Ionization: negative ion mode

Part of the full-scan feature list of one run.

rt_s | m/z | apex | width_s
255 | 100.935 | 5.1e0 | 5
255 | 389.121 | 5.7e1 | 8
256 | 778.258 | 3.7e1 | 5
256 | 661.133 | 3.4e1 | 3
256 | 102.949 | 2.3e1 | 8
256 | 162.891 | 6.8e0 | 5
256 | 160.042 | 2.0e1 | 2
256 | 448.087 | 1.4e1 | 5
257 | 791.969 | 1.6e1 | 4
257 | 743.041 | 8.1e0 | 5
257 | 968.184 | 5.5e1 | 3
257 | 161.047 | 2.9e1 | 4
258 | 101.024 | 2.7e1 | 4
258 | 667.199 | 2.6e1 | 4
258 | 872.315 | 1.9e1 | 4
258 | 117.931 | 1.1e1 | 5
258 | 409.093 | 9.1e0 | 3
258 | 113.027 | 1.2e1 | 5
258 | 416.032 | 1.0e1 | 3
258 | 1015.338 | 5.1e0 | 2
259 | 662.200 | 4.4e1 | 4
259 | 1033.349 | 1.7e1 | 7
259 | 657.641 | 5.1e0 | 3
259 | 582.188 | 3.0e1 | 3
259 | 1360.336 | 2.5e1 | 3
259 | 635.109 | 1.1e1 | 6
259 | 736.184 | 6.7e0 | 4
260 | 193.050 | 1.1e1 | 3
261 | 102.952 | 2.4e1 | 3
261 | 959.347 | 1.6e1 | 3
261 | 784.144 | 1.2e1 | 3
261 | 845.256 | 1.0e1 | 3
261 | 777.249 | 5.1e1 | 13
261 | 513.216 | 3.3e1 | 4
261 | 100.932 | 6.1e0 | 6
262 | 591.167 | 4.6e1 | 3
262 | 853.112 | 2.4e1 | 4
262 | 725.174 | 1.0e1 | 5
262 | 739.203 | 4.5e1 | 2
262 | 102.948 | 1.9e1 | 4
